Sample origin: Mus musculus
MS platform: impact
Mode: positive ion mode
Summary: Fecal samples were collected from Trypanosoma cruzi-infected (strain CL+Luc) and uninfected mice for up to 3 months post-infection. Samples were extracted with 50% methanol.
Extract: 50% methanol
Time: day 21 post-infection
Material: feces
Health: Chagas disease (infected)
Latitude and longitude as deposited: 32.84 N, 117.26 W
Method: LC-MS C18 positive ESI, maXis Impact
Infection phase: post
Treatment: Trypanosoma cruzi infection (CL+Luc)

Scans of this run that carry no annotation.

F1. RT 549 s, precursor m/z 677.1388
175.1367 100
117.0962 85
99.0863 59
87.0499 54
133.0904 42
177.1183 32
389.2575 31
621.4229 29
157.1271 28
233.1774 28

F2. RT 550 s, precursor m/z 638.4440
117.0955 100
87.0496 70
157.1277 64
175.1387 62
389.2524 58
115.0808 55
635.4117 54
233.1811 54
447.2932 53
505.3349 40

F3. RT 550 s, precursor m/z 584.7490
447.2934 100
117.0964 100
389.2605 82
435.2618 78
582.3715 66
505.3393 62
175.1359 56
493.2993 48
99.0852 45
491.3280 41

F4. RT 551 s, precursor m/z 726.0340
117.0963 100
175.1377 92
233.1780 55
389.2538 53
505.3333 52
447.2947 52
563.3802 48
157.1268 40
186.1283 37
99.0860 34

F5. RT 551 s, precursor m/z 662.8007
117.0964 100
175.1363 96
133.0908 65
99.0867 64
505.3363 59
389.2536 58
157.1272 55
115.0805 52
447.2993 48
563.3806 48

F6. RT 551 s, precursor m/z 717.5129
117.0961 100
175.1370 69
447.2937 59
505.3344 50
233.1793 49
115.0800 40
389.2526 40
157.1273 38
563.3779 35
99.0859 32

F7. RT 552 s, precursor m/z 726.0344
117.0959 100
175.1376 71
447.2953 56
505.3368 50
389.2547 48
233.1780 45
563.3790 45
157.1279 34
115.0805 32
99.0864 30

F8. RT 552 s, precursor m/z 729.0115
729.0031 100
727.4812 16
447.2943 16
117.0959 16
505.3374 15
175.1378 13
389.2542 12
563.3771 12
621.4202 11
679.4612 9

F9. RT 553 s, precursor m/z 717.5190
117.0958 100
175.1379 84
505.3359 46
389.2521 40
447.2937 39
563.3785 38
233.1795 28
679.4608 26
99.0865 25
87.0495 24

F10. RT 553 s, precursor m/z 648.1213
117.0964 100
175.1359 57
447.2960 45
133.0905 44
505.3357 32
89.0656 32
389.2497 27
393.2085 24
157.1283 24
115.0803 24

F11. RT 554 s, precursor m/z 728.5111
728.5010 100
117.0966 13
447.2942 12
505.3355 12
563.3794 12
175.1371 11
389.2543 9
621.4210 9
679.4615 8
233.1785 7

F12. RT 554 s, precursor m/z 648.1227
117.0958 100
175.1380 63
447.2970 57
505.3369 55
87.0503 41
563.3800 40
389.2505 39
233.1786 33
99.0851 32
144.0831 31

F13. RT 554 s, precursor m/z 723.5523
117.0964 100
175.1379 59
447.2952 49
389.2532 45
505.3382 39
563.3775 36
233.1786 36
621.4190 33
115.0800 27
679.4596 25

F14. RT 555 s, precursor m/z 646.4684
117.0959 100
644.4244 72
175.1375 72
644.0864 58
644.7535 56
389.2561 56
447.2983 56
505.3374 49
133.0904 41
563.3810 40

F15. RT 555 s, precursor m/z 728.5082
728.4988 100
117.0957 16
389.2531 15
175.1372 14
447.2927 14
505.3368 14
563.3815 12
679.4610 9
621.4204 9
233.1780 8

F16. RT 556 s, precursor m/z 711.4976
117.0961 100
175.1364 74
115.0798 63
133.0904 54
99.0856 42
157.1273 41
89.0661 31
233.1787 25
87.0494 23
108.0911 19

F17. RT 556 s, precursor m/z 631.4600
117.0965 100
355.0727 53
447.2904 50
133.0914 48
629.7448 44
389.2573 42
175.1376 40
115.0803 38
563.3746 38
629.3970 37

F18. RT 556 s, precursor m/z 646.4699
644.4202 100
644.0853 90
644.7507 57
117.0962 50
505.3369 46
175.1364 40
447.2986 36
157.1284 26
621.4153 25
233.1798 25

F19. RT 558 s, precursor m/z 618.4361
117.0959 100
175.1381 62
447.2957 62
505.3356 53
389.2537 42
157.1274 38
233.1779 28
563.3808 28
115.0818 27
313.2000 26

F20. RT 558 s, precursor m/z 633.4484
117.0955 100
505.3331 66
175.1387 62
447.2935 61
389.2543 56
630.0792 54
157.1262 47
621.4218 36
407.2300 36
313.1985 36

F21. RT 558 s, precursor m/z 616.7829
117.0965 100
175.1371 91
505.3367 73
447.2967 64
115.0795 61
615.0679 55
157.1266 54
389.2534 50
563.3775 47
537.3289 43

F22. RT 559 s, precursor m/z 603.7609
389.2562 100
117.0968 74
447.2942 61
175.1367 61
505.3304 60
435.2571 37
377.2152 37
563.3796 36
493.3011 35
89.0663 34

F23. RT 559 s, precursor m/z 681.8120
117.0963 100
175.1372 94
133.0917 53
99.0858 50
233.1787 39
419.2587 30
679.6917 30
679.4504 29
115.0820 28
108.0903 27

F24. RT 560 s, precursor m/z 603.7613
117.0952 100
447.2957 89
389.2549 75
505.3363 66
563.3787 58
175.1372 46
133.0912 41
99.0858 36
377.2177 35
157.1268 34

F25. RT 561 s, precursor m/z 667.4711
175.1378 100
117.0960 89
87.0492 60
115.0803 59
133.0907 50
177.1156 38
563.3746 36
89.0640 36
157.1260 35
233.1780 33

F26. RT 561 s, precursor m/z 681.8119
117.0962 100
175.1369 70
115.0809 53
447.2947 51
133.0903 47
233.1797 46
679.4601 44
87.0501 40
389.2523 38
505.3393 36

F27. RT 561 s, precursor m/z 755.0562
117.0964 100
175.1371 87
447.2966 77
505.3365 66
389.2531 53
563.3774 52
157.1262 45
679.4631 43
621.4180 43
233.1790 36

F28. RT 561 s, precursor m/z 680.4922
117.0957 100
175.1371 69
133.0918 67
677.4143 58
157.1277 52
447.2957 51
99.0846 50
233.1766 48
563.3798 45
505.3369 44

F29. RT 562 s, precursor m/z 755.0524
117.0961 100
175.1377 89
505.3359 79
447.2946 67
389.2540 60
563.3779 57
233.1789 53
621.4191 51
679.4622 44
186.1284 37

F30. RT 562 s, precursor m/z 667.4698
117.0949 100
175.1375 66
133.0900 47
177.1169 34
89.0656 33
87.0495 32
447.2943 30
389.2516 29
157.1281 28
99.0863 26

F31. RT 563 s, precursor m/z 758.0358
447.2956 100
117.0960 86
505.3367 85
563.3783 85
389.2536 79
175.1372 61
621.4219 59
679.4661 54
186.1290 47
737.5056 44

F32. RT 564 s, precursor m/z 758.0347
758.0250 100
447.2966 18
505.3388 16
117.0965 16
563.3799 14
389.2548 12
621.4224 12
175.1379 11
679.4636 11
756.5154 8

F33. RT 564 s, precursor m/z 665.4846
117.0959 100
663.4381 94
663.7708 78
175.1373 76
115.0805 55
447.2951 53
505.3389 49
133.0910 44
87.0496 43
233.1790 39

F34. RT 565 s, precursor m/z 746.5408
744.8496 100
117.0963 58
175.1380 56
505.3385 37
389.2538 36
447.2944 35
563.3772 32
233.1795 32
115.0808 31
621.4194 25

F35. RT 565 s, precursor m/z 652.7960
117.0955 100
447.2906 69
505.3329 62
175.1378 55
389.2515 45
133.0910 44
621.4249 43
115.0803 42
563.3768 37
157.1258 36

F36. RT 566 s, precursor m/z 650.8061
117.0960 100
648.9385 77
389.2519 75
648.6863 74
505.3376 74
648.4390 74
175.1360 71
447.2905 67
648.7579 65
649.0934 65

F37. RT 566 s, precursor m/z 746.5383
744.8479 100
117.0964 48
175.1372 43
389.2537 34
115.0801 28
447.2950 28
233.1774 25
505.3360 24
157.1268 23
496.3289 21

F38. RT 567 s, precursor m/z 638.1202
117.0965 100
175.1378 66
447.2932 57
505.3352 56
621.4182 47
87.0501 44
89.0652 43
115.0807 40
133.0905 38
563.3795 38

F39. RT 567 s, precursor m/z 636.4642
117.0958 100
175.1374 91
447.2920 72
505.3376 69
389.2534 53
133.0908 42
99.0854 39
233.1767 38
621.4186 35
563.3736 30

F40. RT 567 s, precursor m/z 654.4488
447.2920 100
117.0959 99
389.2526 96
505.3330 92
175.1364 81
563.3743 72
115.0805 65
621.4196 55
133.0907 48
313.2015 41

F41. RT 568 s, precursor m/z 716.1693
117.0955 100
175.1379 61
133.0912 50
99.0854 47
157.1269 46
115.0799 44
144.0824 32
177.1160 29
419.2621 29
87.0494 28

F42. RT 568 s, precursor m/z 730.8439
175.1365 100
117.0955 87
233.1790 64
99.0855 63
727.4785 58
157.1275 52
115.0805 52
87.0496 49
133.0916 43
728.5036 43

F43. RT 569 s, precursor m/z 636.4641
117.0966 100
447.2965 94
175.1386 93
621.4197 76
389.2564 65
505.3382 64
563.3774 62
133.0905 59
233.1806 51
634.7562 46

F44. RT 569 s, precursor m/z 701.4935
698.4538 100
117.0949 83
175.1371 60
698.9579 55
133.0911 40
699.4558 35
233.1804 32
99.0861 30
157.1279 30
115.0810 26

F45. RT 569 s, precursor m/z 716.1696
117.0965 100
133.0909 79
175.1378 62
233.1784 54
87.0485 45
115.0803 44
157.1286 44
712.4685 42
177.1164 41
99.0858 39

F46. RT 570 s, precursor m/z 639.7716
117.0958 100
389.2538 78
175.1370 76
505.3364 71
447.2943 68
637.6772 62
637.4284 49
563.3766 49
99.0857 48
115.0800 47

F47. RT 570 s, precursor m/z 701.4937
117.0959 100
698.4520 84
175.1372 68
698.9597 58
699.4483 38
99.0868 38
133.0904 37
115.0793 33
157.1268 33
87.0504 32

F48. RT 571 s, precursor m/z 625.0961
622.0305 100
117.0964 60
447.2950 53
505.3377 53
389.2561 50
175.1376 45
609.3849 32
621.4222 31
563.3741 29
133.0917 25

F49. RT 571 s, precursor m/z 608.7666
117.0963 100
175.1379 81
447.2985 79
389.2520 78
563.3749 76
505.3348 63
87.0497 41
99.0849 41
449.2755 38
115.0800 38

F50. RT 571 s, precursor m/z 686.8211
175.1369 100
117.0964 99
133.0902 75
99.0863 70
684.9639 70
685.2144 64
233.1763 46
177.1154 45
115.0801 44
87.0500 42

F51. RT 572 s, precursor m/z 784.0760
117.0962 100
175.1373 94
781.1846 92
447.2961 83
781.5185 82
505.3371 82
780.8473 77
563.3765 76
389.2545 67
621.4210 62

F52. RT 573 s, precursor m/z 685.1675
117.0957 100
175.1371 98
99.0856 63
683.4398 49
115.0802 48
133.0909 44
157.1292 43
233.1792 41
89.0659 41
682.7818 39

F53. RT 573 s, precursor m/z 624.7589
624.7509 100
622.0298 48
117.0954 20
505.3365 19
621.4208 18
447.2957 15
563.3776 14
389.2524 11
175.1359 11
133.0900 10

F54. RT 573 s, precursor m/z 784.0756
117.0961 100
447.2965 80
505.3369 72
563.3788 70
621.4195 65
175.1378 64
389.2540 59
679.4615 54
781.1819 52
233.1788 48

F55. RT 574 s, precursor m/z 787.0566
447.2957 100
505.3373 89
563.3788 83
117.0961 82
621.4197 72
389.2543 71
175.1371 65
679.4642 56
737.5052 42
186.1286 41

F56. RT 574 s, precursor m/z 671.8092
117.0960 100
175.1362 86
133.0902 73
157.1275 59
99.0858 54
669.4340 47
233.1793 46
637.4103 45
535.3519 44
177.1180 42

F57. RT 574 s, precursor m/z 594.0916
447.2951 100
505.3351 98
389.2524 87
117.0961 76
563.3759 65
579.3760 50
521.3325 50
175.1379 47
157.1262 42
405.2515 40

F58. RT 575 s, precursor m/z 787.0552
787.0436 100
447.2950 15
563.3788 14
505.3364 13
117.0957 13
621.4193 12
389.2542 12
175.1366 9
785.5328 9
679.4611 9

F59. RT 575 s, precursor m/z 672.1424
117.0955 100
175.1367 73
115.0797 52
133.0905 49
447.2919 42
389.2527 42
505.3336 41
669.4344 38
233.1803 33
87.0496 29

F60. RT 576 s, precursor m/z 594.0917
447.2936 100
389.2542 91
117.0957 90
505.3364 74
463.2894 64
563.3769 60
331.2159 45
175.1373 44
133.0909 39
405.2461 39

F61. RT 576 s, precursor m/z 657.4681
117.0962 100
175.1389 62
133.0912 53
115.0809 46
99.0856 46
447.2935 42
505.3351 40
157.1276 39
177.1167 39
621.4185 35

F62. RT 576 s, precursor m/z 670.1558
117.0959 100
668.4376 79
175.1377 61
505.3341 59
668.1058 58
389.2508 56
447.2903 54
563.3746 49
157.1277 46
115.0813 46

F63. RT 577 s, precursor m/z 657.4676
117.0956 100
175.1364 75
447.2931 55
389.2516 49
233.1783 43
133.0914 42
99.0856 42
505.3335 39
621.4203 35
563.3769 32

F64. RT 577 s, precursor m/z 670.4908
117.0962 100
668.1029 93
668.4380 83
505.3350 72
447.2912 69
175.1368 55
668.7709 49
389.2522 46
621.4164 45
233.1791 39

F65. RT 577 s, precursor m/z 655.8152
117.0963 100
175.1371 71
447.2933 53
389.2544 50
505.3358 46
133.0903 44
653.4139 42
233.1789 36
99.0858 35
157.1276 34

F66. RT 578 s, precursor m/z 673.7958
505.3299 100
117.0957 92
447.2919 89
175.1372 73
389.2514 71
563.3748 69
621.4174 64
115.0810 49
233.1790 46
581.3540 41

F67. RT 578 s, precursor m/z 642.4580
117.0957 100
175.1375 74
639.4196 65
639.1658 53
133.0908 52
447.2955 49
115.0801 49
389.2543 43
157.1258 38
99.0859 35

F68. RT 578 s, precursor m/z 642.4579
117.0960 100
175.1369 82
389.2535 75
447.2934 65
639.4208 57
505.3337 53
115.0805 53
99.0861 53
621.4194 52
87.0497 51

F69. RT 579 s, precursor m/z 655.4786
117.0963 100
447.2949 82
653.4286 69
175.1371 69
389.2527 66
563.3782 52
505.3343 50
233.1787 45
621.4178 44
653.7665 42

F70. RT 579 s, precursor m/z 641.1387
117.0959 100
175.1380 71
505.3370 70
389.2535 70
639.4188 69
447.2965 66
563.3768 52
133.0904 48
621.4197 47
639.1725 45

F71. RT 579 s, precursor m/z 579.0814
389.2526 100
447.2916 72
505.3361 70
117.0953 67
419.2619 65
175.1389 58
371.2394 46
361.2220 40
424.7768 40
233.1777 39

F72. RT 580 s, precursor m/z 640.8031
117.0962 100
175.1368 83
389.2537 79
447.2948 77
505.3368 65
563.3773 62
637.6836 50
233.1791 49
621.4207 49
637.9283 44

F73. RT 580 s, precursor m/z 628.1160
117.0965 100
175.1379 80
505.3361 54
233.1794 52
447.2969 51
563.3796 50
621.4175 48
389.2535 47
99.0864 46
115.0811 42

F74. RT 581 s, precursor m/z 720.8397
117.0960 100
175.1376 68
133.0916 54
157.1272 47
115.0796 40
447.2888 36
177.1149 35
99.0857 35
233.1786 33
87.0500 31

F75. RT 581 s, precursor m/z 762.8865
117.0958 100
175.1371 97
737.5003 96
679.4622 91
505.3355 81
447.2950 79
621.4221 77
761.1680 73
233.1779 71
563.3795 70

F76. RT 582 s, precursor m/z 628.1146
117.0955 100
389.2542 66
175.1375 62
447.2948 56
505.3332 54
563.3754 46
391.2320 40
623.3981 40
621.4210 37
99.0863 36

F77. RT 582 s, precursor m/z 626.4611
117.0956 100
447.2948 70
505.3372 62
175.1376 59
389.2542 53
621.4221 47
563.3769 46
623.3994 38
391.2316 35
133.0912 34

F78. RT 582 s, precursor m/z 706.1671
175.1377 100
117.0963 91
99.0862 49
133.0903 47
157.1266 44
87.0494 37
115.0801 36
695.4595 32
177.1160 30
449.2726 30

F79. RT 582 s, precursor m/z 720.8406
117.0962 100
133.0907 66
175.1382 59
157.1270 48
115.0800 46
717.4703 44
99.0853 43
87.0497 41
233.1788 41
717.1374 36

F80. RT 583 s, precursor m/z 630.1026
117.0960 100
447.2953 98
389.2537 95
505.3354 86
563.3777 67
621.4199 66
449.2750 61
468.3015 61
623.3971 53
133.0911 52

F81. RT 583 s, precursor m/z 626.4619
447.2943 100
117.0955 99
505.3370 91
563.3788 83
389.2541 77
175.1376 74
621.4192 69
623.4029 54
391.2328 48
624.4061 48

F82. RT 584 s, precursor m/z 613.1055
447.2970 100
505.3369 96
117.0963 84
175.1370 76
389.2530 76
563.3766 51
405.2481 48
157.1261 47
463.2877 44
115.0808 44

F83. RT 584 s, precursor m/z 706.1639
117.0963 100
175.1366 90
157.1261 60
133.0908 59
233.1796 46
99.0863 45
115.0803 45
447.2941 44
505.3347 40
563.3799 38

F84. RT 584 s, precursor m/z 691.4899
117.0959 100
175.1375 81
115.0801 51
157.1272 51
133.0916 48
233.1787 39
99.0863 37
87.0498 36
447.2935 33
389.2540 30

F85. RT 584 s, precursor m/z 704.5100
117.0960 100
175.1371 64
702.4647 58
702.7979 49
447.2955 46
702.1321 45
389.2522 37
157.1274 36
233.1783 35
563.3778 35

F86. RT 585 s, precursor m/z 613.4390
447.2961 100
117.0957 92
505.3378 67
389.2545 66
563.3771 59
175.1367 51
115.0807 44
521.3340 44
579.3694 43
463.2891 42

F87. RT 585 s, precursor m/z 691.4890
117.0963 100
175.1371 91
133.0906 70
157.1271 62
115.0809 57
447.2904 51
233.1785 46
505.3335 44
621.4199 38
563.3751 37

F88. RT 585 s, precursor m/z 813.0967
117.0962 100
447.2952 74
505.3381 73
175.1374 72
621.4200 64
389.2538 63
563.3792 63
233.1787 54
679.4626 53
737.5032 45

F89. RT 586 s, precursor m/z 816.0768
816.0650 100
505.3357 14
447.2949 14
389.2547 12
563.3785 12
621.4203 11
679.4601 11
117.0958 10
814.5560 8
737.5025 8

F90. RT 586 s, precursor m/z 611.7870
447.2952 100
505.3341 90
389.2531 84
117.0960 83
563.3759 69
175.1372 58
405.2473 51
463.2915 40
579.3713 40
521.3301 37

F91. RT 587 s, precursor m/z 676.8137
117.0956 100
175.1370 67
133.0905 51
99.0860 50
674.2056 46
674.4581 43
157.1263 37
87.0509 34
115.0808 33
389.2527 33

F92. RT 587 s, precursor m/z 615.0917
447.2965 100
389.2528 72
117.0961 71
505.3347 67
175.1370 54
563.3760 53
405.2481 46
579.3707 45
463.2894 39
446.2885 38

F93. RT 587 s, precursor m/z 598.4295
447.2950 100
389.2542 78
505.3401 74
563.3799 69
117.0963 68
593.3863 54
419.2652 50
477.3070 47
175.1368 44
535.3470 42

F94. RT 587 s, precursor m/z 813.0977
117.0958 100
175.1370 82
505.3362 65
621.4193 65
447.2938 65
389.2544 62
563.3765 60
679.4627 49
737.5017 44
233.1775 43

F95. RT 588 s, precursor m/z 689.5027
117.0963 100
447.2901 94
175.1371 92
687.7878 85
505.3324 80
389.2502 73
563.3738 66
687.4525 62
679.4583 54
233.1785 50

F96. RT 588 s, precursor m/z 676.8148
117.0957 100
175.1380 80
157.1264 53
233.1791 52
389.2528 51
115.0802 49
505.3351 48
447.2945 48
99.0861 44
563.3801 43

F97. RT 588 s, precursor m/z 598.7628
447.2942 100
389.2539 88
505.3379 83
419.2639 67
117.0962 63
535.3468 60
563.3799 59
424.2759 51
593.3874 47
477.3064 43

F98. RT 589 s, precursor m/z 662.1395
117.0960 100
175.1374 96
447.2959 60
389.2515 53
505.3360 51
157.1268 50
233.1781 50
563.3766 48
99.0854 47
405.2470 44

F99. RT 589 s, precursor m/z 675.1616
117.0963 100
175.1380 97
447.2950 79
505.3347 66
673.1139 58
621.4235 57
563.3790 56
389.2534 54
673.4496 54
672.7791 53

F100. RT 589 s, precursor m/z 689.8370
687.4517 100
117.0955 92
687.7864 90
688.1221 79
505.3304 78
447.2902 73
175.1373 67
389.2504 64
621.4141 52
563.3724 51
